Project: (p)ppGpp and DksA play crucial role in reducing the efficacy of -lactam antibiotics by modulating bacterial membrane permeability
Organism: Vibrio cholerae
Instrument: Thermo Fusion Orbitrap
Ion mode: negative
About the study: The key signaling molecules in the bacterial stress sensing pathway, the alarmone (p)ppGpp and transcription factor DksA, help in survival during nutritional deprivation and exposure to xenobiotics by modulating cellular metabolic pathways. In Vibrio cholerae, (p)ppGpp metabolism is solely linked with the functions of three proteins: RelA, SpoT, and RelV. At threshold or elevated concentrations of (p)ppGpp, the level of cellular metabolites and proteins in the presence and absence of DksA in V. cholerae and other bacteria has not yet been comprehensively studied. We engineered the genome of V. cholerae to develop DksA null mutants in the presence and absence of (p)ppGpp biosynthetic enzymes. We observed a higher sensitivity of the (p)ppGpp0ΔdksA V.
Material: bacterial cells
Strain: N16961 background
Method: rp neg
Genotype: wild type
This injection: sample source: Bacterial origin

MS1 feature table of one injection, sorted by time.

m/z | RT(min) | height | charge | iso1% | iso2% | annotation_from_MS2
273.017 | 8.85 | 4.8e4 | - | - | - |
354.984 | 8.85 | 3.7e4 | - | - | - |
129.976 | 8.88 | 2.1e5 | - | - | - |
378.919 | 8.88 | 5.4e4 | - | - | - |
333.938 | 8.88 | 4.6e4 | - | - | - |
265.951 | 8.88 | 4.3e4 | - | - | - |
748.174 | 8.94 | 4.7e5 | 1 | 43 | - |
326.989 | 8.94 | 1.8e5 | 1 | 7 | - |
281.003 | 8.94 | 5.1e4 | - | - | - |
386.990 | 8.94 | 4.7e4 | - | - | - |
401.006 | 8.94 | 4.5e4 | - | - | - |
268.986 | 8.94 | 4.2e4 | - | - | - |
405.017 | 8.97 | 1.1e5 | - | - | - |
329.004 | 8.97 | 5.0e4 | - | - | - |
433.012 | 8.97 | 3.6e4 | - | - | - |
391.001 | 8.99 | 1.7e5 | 1 | 10 | - |
306.998 | 8.99 | 6.0e4 | - | - | - |
253.108 | 8.99 | 5.9e4 | - | - | - | C13H17O5-
284.997 | 8.99 | 4.0e4 | - | - | - |
344.979 | 9.02 | 9.2e4 | - | - | - |
245.002 | 9.02 | 6.1e4 | - | - | - |
361.010 | 9.02 | 5.3e4 | - | - | - |
344.996 | 9.02 | 3.6e4 | - | - | - |
251.093 | 9.05 | 1.9e5 | - | - | - |
256.986 | 9.05 | 1.7e5 | - | - | - |
259.001 | 9.05 | 1.0e5 | - | - | - |
280.983 | 9.05 | 6.1e4 | - | - | - |
320.998 | 9.05 | 6.1e4 | - | - | - |
343.004 | 9.05 | 5.2e4 | - | - | - |
389.006 | 9.05 | 3.6e4 | - | - | - |
262.992 | 9.08 | 7.9e4 | - | - | - |
437.023 | 9.08 | 6.9e4 | - | - | - |
278.987 | 9.08 | 5.1e4 | - | - | - |
300.992 | 9.08 | 4.5e4 | - | - | - |
418.996 | 9.08 | 4.4e4 | - | - | - |
451.002 | 9.08 | 4.2e4 | - | - | - |
356.999 | 9.08 | 4.2e4 | - | - | - |
423.007 | 9.11 | 1.3e5 | - | - | - |
376.985 | 9.11 | 1.0e5 | - | - | - |
419.032 | 9.11 | 4.1e4 | - | - | - |
282.982 | 9.14 | 1.4e5 | - | - | - |
328.988 | 9.14 | 7.5e4 | - | - | - |
346.995 | 9.14 | 5.8e4 | - | - | - |
374.990 | 9.14 | 4.8e4 | - | - | - |
332.998 | 9.14 | 4.1e4 | - | - | - |
440.998 | 9.17 | 1.2e5 | - | - | - |
338.989 | 9.17 | 6.0e4 | - | - | - |
353.004 | 9.17 | 5.1e4 | - | - | - |
385.010 | 9.17 | 4.4e4 | - | - | - |
451.039 | 9.17 | 3.7e4 | - | - | - |
314.989 | 9.20 | 2.6e5 | - | - | - |
274.976 | 9.20 | 1.3e5 | - | - | - |
408.992 | 9.20 | 1.0e5 | - | - | - |
455.014 | 9.20 | 9.6e4 | - | - | - |
360.994 | 9.20 | 6.9e4 | - | - | - |
305.003 | 9.20 | 6.0e4 | - | - | - |
370.995 | 9.20 | 5.9e4 | - | - | - |
483.008 | 9.20 | 4.8e4 | - | - | - |
350.989 | 9.20 | 4.7e4 | - | - | - |
501.035 | 9.20 | 4.5e4 | - | - | - |
465.018 | 9.20 | 3.6e4 | - | - | - |
193.087 | 9.23 | 7.0e5 | - | - | - | C11H13O3-
487.020 | 9.23 | 8.7e4 | - | - | - |
469.029 | 9.23 | 6.6e4 | - | - | - |
337.009 | 9.23 | 4.9e4 | - | - | - |
240.991 | 9.23 | 4.4e4 | - | - | - |
426.982 | 9.23 | 4.1e4 | - | - | - |
253.145 | 9.26 | 4.7e5 | - | - | - |
251.093 | 9.26 | 2.6e5 | - | - | - |
207.103 | 9.26 | 2.2e5 | - | - | - |
473.004 | 9.26 | 9.9e4 | 1 | 12 | - |
403.001 | 9.26 | 5.1e4 | - | - | - |
325.009 | 9.26 | 4.8e4 | - | - | - |
324.989 | 9.26 | 4.7e4 | - | - | - |
318.982 | 9.26 | 4.1e4 | - | - | - |
382.995 | 9.26 | 3.7e4 | - | - | - |
467.014 | 9.29 | 4.7e4 | - | - | - |
500.999 | 9.29 | 4.0e4 | - | - | - |
519.026 | 9.32 | 6.6e4 | - | - | - |
379.001 | 9.32 | 6.5e4 | - | - | - |
458.989 | 9.32 | 5.9e4 | - | - | - |
302.987 | 9.32 | 3.8e4 | - | - | - |
415.001 | 9.32 | 3.7e4 | - | - | - |
505.010 | 9.35 | 1.1e5 | - | - | - |
322.994 | 9.35 | 8.6e4 | - | - | - |
537.017 | 9.35 | 7.3e4 | 1 | 17 | - |
343.000 | 9.35 | 6.0e4 | - | - | - |
321.211 | 9.35 | 5.5e4 | - | - | - |
298.993 | 9.35 | 5.2e4 | - | - | - |
394.976 | 9.35 | 4.8e4 | - | - | - |
435.007 | 9.35 | 4.8e4 | - | - | - |
334.993 | 9.35 | 4.1e4 | - | - | - |
499.020 | 9.35 | 3.9e4 | - | - | - |
417.017 | 9.35 | 3.9e4 | - | - | - |
420.992 | 9.35 | 3.6e4 | - | - | - |
468.993 | 9.35 | 3.6e4 | - | - | - |
396.991 | 9.38 | 4.9e4 | - | - | - |
449.023 | 9.38 | 3.7e4 | - | - | - |
355.000 | 9.41 | 7.5e4 | - | - | - |
420.251 | 9.44 | 9.7e6 | 1 | 24 | 3 | C22H34N3O5-
374.245 | 9.44 | 1.5e6 | 1 | 23 | - |
410.222 | 9.44 | 4.6e5 | - | - | - |
412.219 | 9.44 | 1.3e5 | - | - | - |
375.006 | 9.44 | 3.8e4 | - | - | - |
490.995 | 9.47 | 7.1e4 | - | - | - |
480.310 | 9.50 | 1.7e5 | 1 | 23 | - |
523.001 | 9.50 | 8.6e4 | - | - | - |
447.007 | 9.50 | 3.7e4 | - | - | - |
361.163 | 9.53 | 1.9e5 | - | - | - |
485.004 | 9.53 | 5.4e4 | - | - | - |
517.010 | 9.53 | 4.9e4 | - | - | - |
432.992 | 9.53 | 3.9e4 | - | - | - |
565.011 | 9.53 | 3.8e4 | - | - | - |
293.176 | 9.56 | 1.8e6 | 1 | 18 | - |
587.014 | 9.56 | 8.0e4 | - | - | - |
372.990 | 9.56 | 7.2e4 | - | - | - |
452.998 | 9.56 | 5.6e4 | - | - | - |
392.997 | 9.56 | 5.4e4 | - | - | - |
551.032 | 9.56 | 4.6e4 | - | - | - |
615.008 | 9.56 | 4.0e4 | - | - | - |
583.002 | 9.56 | 3.9e4 | - | - | - |
533.005 | 9.56 | 3.9e4 | - | - | - |
352.984 | 9.56 | 3.7e4 | - | - | - |
447.134 | 9.59 | 5.2e5 | - | - | - |
394.296 | 9.59 | 4.8e5 | - | - | - |
555.007 | 9.59 | 8.5e4 | - | - | - |
601.029 | 9.59 | 7.1e4 | - | - | - |
569.023 | 9.59 | 6.7e4 | - | - | - |
360.990 | 9.59 | 6.3e4 | - | - | - |
633.036 | 9.59 | 5.3e4 | - | - | - |
437.003 | 9.59 | 4.7e4 | - | - | - |
549.017 | 9.59 | 4.7e4 | - | - | - |
416.997 | 9.59 | 4.3e4 | - | - | - |
464.998 | 9.59 | 4.3e4 | - | - | - |
356.979 | 9.59 | 4.3e4 | - | - | - |
597.018 | 9.59 | 4.2e4 | - | - | - |
388.986 | 9.59 | 3.9e4 | - | - | - |
508.986 | 9.59 | 3.9e4 | - | - | - |
531.026 | 9.59 | 3.9e4 | - | - | - |
419.012 | 9.59 | 3.7e4 | - | - | - |
540.992 | 9.62 | 6.3e4 | - | - | - |
470.989 | 9.62 | 4.3e4 | - | - | - |
285.126 | 9.65 | 2.3e5 | - | - | - | C14H22O4P-
102.957 | 9.65 | 1.1e5 | - | - | - |
619.020 | 9.65 | 8.0e4 | - | - | - |
340.984 | 9.65 | 6.7e4 | - | - | - |
583.039 | 9.65 | 4.6e4 | - | - | - |
146.966 | 9.68 | 2.4e5 | - | - | - |
323.259 | 9.68 | 1.1e5 | 1 | 21 | - | C20H35O3-
605.004 | 9.68 | 7.5e4 | - | - | - |
306.919 | 9.68 | 5.6e4 | - | - | - |
651.026 | 9.68 | 5.3e4 | - | - | - |
567.007 | 9.68 | 5.1e4 | - | - | - |
452.923 | 9.68 | 5.0e4 | - | - | - |
669.017 | 9.68 | 4.7e4 | - | - | - |
535.001 | 9.68 | 4.4e4 | - | - | - |
617.004 | 9.68 | 3.8e4 | - | - | - |
362.941 | 9.68 | 3.6e4 | - | - | - |
194.082 | 9.71 | 8.8e5 | - | - | - | C10H12NO3-
384.936 | 9.71 | 7.4e4 | - | - | - |
637.010 | 9.71 | 7.2e4 | - | - | - |
572.998 | 9.71 | 7.2e4 | - | - | - |
599.014 | 9.71 | 5.2e4 | - | - | - |
502.995 | 9.71 | 4.9e4 | - | - | - |
584.998 | 9.71 | 4.6e4 | - | - | - |
581.023 | 9.71 | 4.4e4 | - | - | - |
655.001 | 9.71 | 4.2e4 | - | - | - |
622.995 | 9.71 | 3.8e4 | - | - | - |
631.020 | 9.71 | 3.8e4 | - | - | - |
547.001 | 9.71 | 3.7e4 | - | - | - |
238.932 | 9.74 | 5.8e4 | - | - | - |
291.160 | 9.77 | 1.6e5 | - | - | - | C17H23O4-
390.981 | 9.77 | 4.4e4 | - | - | - |
590.989 | 9.80 | 3.8e4 | - | - | - |
529.011 | 9.80 | 3.8e4 | - | - | - |
391.244 | 9.83 | 3.6e4 | - | - | - |
454.994 | 9.86 | 4.0e4 | - | - | - |
487.000 | 9.86 | 3.8e4 | - | - | - |
353.216 | 9.89 | 5.6e4 | - | - | - |
248.961 | 9.92 | 2.1e5 | - | - | - |
266.104 | 9.92 | 1.7e5 | - | - | - |
316.948 | 9.92 | 1.5e5 | - | - | - |
180.973 | 9.92 | 1.2e5 | - | - | - |
157.012 | 9.92 | 3.6e4 | - | - | - |
215.165 | 9.98 | 1.7e5 | - | - | - | C12H23O3-
468.237 | 9.98 | 1.3e5 | - | - | - |
310.931 | 10.01 | 5.7e4 | - | - | - |
233.155 | 10.04 | 4.0e5 | - | - | - |
104.954 | 10.04 | 4.0e4 | - | - | - |
242.944 | 10.07 | 9.4e4 | - | - | - |
295.137 | 10.07 | 8.2e4 | 1 | 20 | - |
226.966 | 10.07 | 6.8e4 | - | - | - |
294.954 | 10.07 | 3.8e4 | - | - | - |
506.325 | 10.09 | 4.6e4 | - | - | - |
422.232 | 10.09 | 4.3e4 | - | - | - |
283.138 | 10.12 | 1.6e5 | - | - | - | C15H23O3S-
313.239 | 10.12 | 7.9e4 | - | - | - |
293.180 | 10.12 | 7.6e4 | - | - | - | C14H29O4S-
645.450 | 10.15 | 1.0e5 | 1 | 39 | - | PA 32:1, C35H67O8P [M-H]-
481.257 | 10.15 | 9.3e4 | 1 | 21 | - | LPG 16:1, C22H43O9P [M-H]-
716.524 | 10.18 | 6.0e5 | 1 | 42 | 9 |
813.491 | 10.18 | 5.9e4 | 1 | 47 | - |
704.488 | 10.21 | 1.2e5 | 1 | 40 | - |
784.512 | 10.21 | 6.3e4 | 1 | 44 | - |
265.148 | 10.30 | 2.8e7 | 1 | 13 | 4 | C12H26O4S [M-H]-
333.135 | 10.30 | 6.9e5 | 1 | 14 | 5 |
270.207 | 10.30 | 3.5e5 | - | - | - |
350.126 | 10.30 | 1.6e5 | 1 | 12 | - |
401.123 | 10.30 | 1.3e5 | - | - | - |
323.107 | 10.30 | 6.5e4 | - | - | - |
469.110 | 10.30 | 4.9e4 | - | - | - |
424.247 | 10.39 | 3.8e5 | 1 | 19 | - |
250.145 | 10.39 | 2.3e5 | - | - | - |
309.153 | 10.39 | 1.7e5 | 1 | 18 | - | C17H25O3S-
299.259 | 10.39 | 6.8e4 | - | - | - |
297.153 | 10.42 | 1.4e7 | 1 | 17 | 4 | C16H25O3S-
365.140 | 10.42 | 4.5e5 | 1 | 17 | 5 | C17H26NaO5S-
433.128 | 10.42 | 1.0e5 | 1 | 21 | - |
382.131 | 10.42 | 5.4e4 | 1 | 14 | - |
355.112 | 10.42 | 4.0e4 | - | - | - |
501.115 | 10.42 | 3.6e4 | - | - | - |
276.161 | 10.45 | 5.0e5 | - | - | - |
745.503 | 10.48 | 1.1e6 | 1 | 43 | - | PG 34:2, C40H75O10P [M-H]-
243.197 | 10.48 | 8.0e4 | - | - | - |
678.472 | 10.48 | 5.9e4 | 1 | 40 | - |
511.304 | 10.51 | 2.3e5 | 1 | 26 | 4 | LPG 18:0, C24H49O9P [M-H]-
267.197 | 10.51 | 1.3e5 | - | - | - |
455.242 | 10.51 | 5.0e4 | - | - | - |
450.263 | 10.54 | 3.5e6 | 1 | 23 | - |
518.250 | 10.54 | 2.7e5 | - | - | - |
297.244 | 10.54 | 7.1e4 | - | - | - |
824.468 | 10.57 | 4.3e4 | 1 | 60 | - |
309.174 | 10.60 | 3.5e6 | 1 | 14 | - |
473.283 | 10.60 | 1.6e5 | 1 | 29 | - |
377.162 | 10.60 | 8.6e4 | - | - | - |
279.164 | 10.63 | 5.3e4 | - | - | - |
269.212 | 10.66 | 7.9e5 | 1 | 17 | - |
321.174 | 10.66 | 5.8e4 | - | - | - |
762.439 | 10.66 | 4.4e4 | 1 | 44 | - |
323.169 | 10.69 | 1.6e5 | 1 | 19 | - | C18H27O3S-
481.257 | 10.72 | 8.1e5 | 1 | 24 | 3 | LPG 16:1, C22H43O9P [M-H]-
447.144 | 10.72 | 6.6e4 | 1 | 18 | - |
311.169 | 10.75 | 2.5e7 | 1 | 19 | 4 | C17H27O3S-
353.200 | 10.75 | 1.4e6 | 1 | 17 | 4 |
275.169 | 10.75 | 4.9e5 | 1 | 15 | 4 | C14H27O3S-
379.156 | 10.75 | 4.8e5 | 1 | 18 | 4 | C18H28NaO5S-
311.236 | 10.78 | 5.1e4 | 1 | 19 | - |
397.227 | 10.86 | 6.2e5 | 1 | 19 | 4 |
421.227 | 10.86 | 2.3e5 | 1 | 19 | - |
688.492 | 10.89 | 2.4e6 | 1 | 40 | 8 |
481.257 | 10.89 | 7.4e5 | 1 | 23 | 3 | LPG 16:1, C22H43O9P [M-H]-
756.480 | 10.89 | 1.8e5 | 1 | 41 | - |
453.282 | 10.89 | 8.5e4 | - | - | - |
441.253 | 10.92 | 2.5e5 | 1 | 22 | - |
721.493 | 10.92 | 2.3e5 | - | - | - |
742.540 | 10.92 | 2.3e5 | 1 | 43 | 11 |
671.466 | 10.92 | 1.5e5 | 1 | 41 | 8 | PA 34:2, C37H69O8P [M-H]-
714.508 | 10.92 | 1.2e5 | 1 | 42 | - | PE 34:2, C39H74NO8P [M-H]-
660.461 | 10.98 | 1.1e6 | 1 | 37 | 7 |
485.279 | 10.98 | 9.2e4 | - | - | - |
728.449 | 10.98 | 7.4e4 | 1 | 33 | - |
309.244 | 10.98 | 4.2e4 | - | - | - |
293.179 | 11.01 | 7.6e6 | 1 | 15 | 4 |
361.167 | 11.01 | 1.0e5 | - | - | - | C15H30NaO6S-
478.294 | 11.04 | 2.8e5 | - | - | - | LPE 18:1, C23H46NO7P [M-H]-
452.278 | 11.06 | 5.1e6 | 1 | 24 | 3 |
520.266 | 11.06 | 2.2e5 | - | - | - |
778.470 | 11.06 | 1.3e5 | - | - | - |
271.228 | 11.06 | 1.2e5 | - | - | - |
295.228 | 11.09 | 7.5e4 | - | - | - |
325.184 | 11.12 | 2.1e7 | 1 | 20 | 4 | C18H29O3S-
461.159 | 11.12 | 7.0e4 | 1 | 23 | - |
393.172 | 11.15 | 4.4e5 | 1 | 17 | 4 | C19H30NaO5S-
130.944 | 11.15 | 1.8e5 | - | - | - |
100.933 | 11.15 | 1.5e5 | - | - | - |
337.184 | 11.15 | 7.6e4 | 1 | 21 | - |
690.508 | 11.18 | 3.8e5 | 1 | 39 | 8 | PE 32:0, C37H74NO8P [M-H]-
666.060 | 11.18 | 3.7e4 | 1 | 54 | - |
478.294 | 11.21 | 4.1e6 | 1 | 26 | 4 | LPE 18:1, C23H46NO7P [M-H]-
546.282 | 11.21 | 2.5e5 | 1 | 26 | - |
804.486 | 11.21 | 6.7e4 | - | - | - |
614.269 | 11.21 | 4.8e4 | - | - | - |
325.112 | 11.24 | 1.1e5 | - | - | - |
325.258 | 11.24 | 9.6e4 | - | - | - |
297.244 | 11.24 | 9.1e4 | - | - | - |
91.010 | 11.24 | 6.7e4 | - | - | - |
91.013 | 11.24 | 4.5e4 | - | - | - |
634.446 | 11.30 | 4.7e5 | 1 | 33 | 7 | PE 28:0, C33H66NO8P [M-H]-
623.537 | 11.30 | 4.4e5 | 1 | 42 | 8 | C37H71N2O5-
728.524 | 11.30 | 1.7e5 | 1 | 44 | 10 | PE 35:2, C40H76NO8P [M-H]-
271.228 | 11.30 | 1.1e5 | - | - | - | C16H31O3-
595.506 | 11.30 | 6.7e4 | 1 | 36 | - |
702.433 | 11.30 | 4.1e4 | 1 | 33 | - |
676.456 | 11.30 | 4.0e4 | - | - | - |
659.514 | 11.30 | 3.6e4 | 1 | 35 | - |
719.487 | 11.33 | 2.4e6 | 1 | 42 | - | PG 32:1, C38H73O10P [M-H]-
747.519 | 11.33 | 3.9e5 | 1 | 42 | 12 | PG 34:1, C40H77O10P [M-H]-
787.474 | 11.33 | 1.1e5 | 1 | 42 | 11 |
691.525 | 11.33 | 5.6e4 | 1 | 46 | - |
307.195 | 11.33 | 4.7e4 | - | - | - |
349.242 | 11.33 | 4.5e4 | - | - | - |
665.440 | 11.33 | 4.0e4 | 1 | 38 | - |
722.495 | 11.33 | 4.0e4 | - | - | - |
409.236 | 11.39 | 6.5e4 | - | - | - | C19H38O7P-
337.206 | 11.42 | 6.1e5 | 1 | 17 | - |
702.508 | 11.42 | 5.1e4 | - | - | - |
82.972 | 11.42 | 4.6e4 | - | - | - |
483.273 | 11.45 | 3.4e6 | 1 | 24 | 4 | LPG 16:0, C22H45O9P [M-H]-
551.261 | 11.45 | 1.1e5 | 1 | 29 | - |
309.244 | 11.45 | 4.2e4 | - | - | - |
351.290 | 11.48 | 3.8e5 | 1 | 23 | - | C22H39O3-
645.450 | 11.48 | 3.0e5 | 1 | 41 | - | PA 32:1, C35H67O8P [M-H]-
492.310 | 11.48 | 1.2e5 | 1 | 21 | - |
773.534 | 11.48 | 7.1e4 | 1 | 41 | - | PG 36:2, C42H79O10P [M-H]-
339.200 | 11.51 | 1.1e7 | 1 | 21 | 4 |
407.187 | 11.51 | 2.6e5 | 1 | 20 | 5 |
475.175 | 11.51 | 5.0e4 | 1 | 28 | - |
660.461 | 11.54 | 7.8e5 | 1 | 38 | 9 |
728.449 | 11.54 | 5.7e4 | 1 | 40 | - |
730.503 | 11.54 | 4.8e4 | 1 | 45 | - |
68.996 | 11.57 | 3.9e4 | - | - | - |
435.252 | 11.57 | 3.6e4 | - | - | - |
381.232 | 11.63 | 3.0e5 | 1 | 18 | 4 |
621.522 | 11.63 | 7.4e4 | 1 | 42 | - | C37H69N2O5-
574.423 | 11.66 | 4.9e4 | 1 | 38 | - |
131.944 | 11.66 | 3.8e4 | - | - | - |
509.289 | 11.69 | 1.7e6 | 1 | 26 | 5 |
321.220 | 11.69 | 4.7e4 | - | - | - |
130.944 | 11.72 | 2.9e5 | - | - | - |
577.276 | 11.72 | 7.3e4 | 1 | 26 | - |
649.553 | 11.75 | 1.7e5 | 1 | 41 | 10 | C39H73N2O5-
850.483 | 11.75 | 4.4e4 | 1 | 49 | 15 |
714.508 | 11.78 | 2.5e6 | 1 | 44 | - |
782.496 | 11.78 | 1.8e5 | 1 | 44 | - | C40H74NNaO10P-
425.258 | 11.78 | 8.7e4 | 1 | 21 | - |
116.921 | 11.78 | 5.5e4 | - | - | - |
144.923 | 11.78 | 5.4e4 | - | - | - |
844.466 | 11.78 | 4.8e4 | 1 | 44 | - |
130.992 | 11.78 | 4.3e4 | - | - | - |
176.998 | 11.78 | 4.2e4 | - | - | - |
115.921 | 11.81 | 4.7e5 | - | - | - |
116.928 | 11.81 | 2.9e5 | - | - | - |
100.933 | 11.81 | 2.7e5 | - | - | - |
158.978 | 11.81 | 1.6e5 | - | - | - |
132.923 | 11.81 | 9.1e4 | - | - | - |
226.995 | 11.81 | 5.2e4 | - | - | - |
194.989 | 11.81 | 4.8e4 | - | - | - |
110.976 | 11.84 | 7.0e4 | - | - | - |
146.961 | 11.84 | 7.0e4 | - | - | - |
174.956 | 11.87 | 1.3e6 | 1 | 3 | 1 |
304.914 | 11.90 | 1.3e5 | 1 | 7 | - |
160.842 | 11.90 | 8.5e4 | - | - | - |
372.902 | 11.90 | 7.7e4 | 1 | 7 | - |
242.944 | 11.92 | 3.3e5 | - | - | - |
310.931 | 11.92 | 1.5e5 | 1 | 6 | - |
162.839 | 11.92 | 8.8e4 | - | - | - |
440.889 | 11.92 | 6.1e4 | - | - | - |
134.875 | 11.92 | 5.2e4 | - | - | - |
288.937 | 11.92 | 4.4e4 | - | - | - |
300.902 | 11.92 | 4.4e4 | - | - | - |
166.924 | 11.92 | 4.3e4 | - | - | - |
168.836 | 11.95 | 3.1e5 | - | - | - |
164.927 | 11.95 | 1.2e5 | - | - | - |
136.872 | 11.95 | 6.7e4 | - | - | - |
226.966 | 11.95 | 6.6e4 | - | - | - |
178.865 | 11.95 | 5.5e4 | - | - | - |
170.833 | 11.98 | 4.8e5 | 1 | 5 | 50 |
191.946 | 11.98 | 1.4e5 | - | - | - |
174.829 | 11.98 | 9.7e4 | - | - | - |
259.934 | 11.98 | 7.3e4 | - | - | - |
180.862 | 11.98 | 6.7e4 | - | - | - |
232.915 | 11.98 | 5.1e4 | - | - | - |
174.827 | 11.98 | 4.9e4 | - | - | - |
197.852 | 11.98 | 4.5e4 | - | - | - |
195.855 | 11.98 | 4.0e4 | - | - | - |
102.957 | 12.01 | 1.0e5 | - | - | - |
368.890 | 12.01 | 4.0e4 | - | - | - |
378.919 | 12.04 | 1.1e5 | - | - | - |
119.947 | 12.04 | 1.0e5 | - | - | - |
327.921 | 12.04 | 4.3e4 | - | - | - |
395.909 | 12.04 | 4.3e4 | - | - | - |
198.923 | 12.04 | 4.1e4 | - | - | - |
508.877 | 12.04 | 3.9e4 | - | - | - |
238.932 | 12.10 | 4.2e4 | - | - | - |
294.954 | 12.10 | 3.9e4 | - | - | - |
446.906 | 12.13 | 5.6e4 | - | - | - |
248.961 | 12.19 | 1.4e5 | 1 | 5 | - |
128.959 | 12.22 | 5.6e4 | - | - | - |
316.948 | 12.28 | 7.7e4 | - | - | - |
384.936 | 12.28 | 4.1e4 | - | - | - |
180.973 | 12.31 | 2.0e5 | 1 | 4 | - |
154.974 | 12.31 | 3.7e4 | - | - | - |
230.956 | 12.37 | 5.5e4 | - | - | - |
152.978 | 12.49 | 4.4e4 | - | - | - |
128.959 | 12.55 | 4.3e4 | - | - | - |
192.993 | 12.63 | 4.4e4 | - | - | - |
146.939 | 12.66 | 5.1e4 | - | - | - |
132.868 | 12.72 | 8.1e4 | - | - | - |
119.947 | 12.72 | 6.8e4 | - | - | - |
221.947 | 12.78 | 6.6e4 | - | - | - |
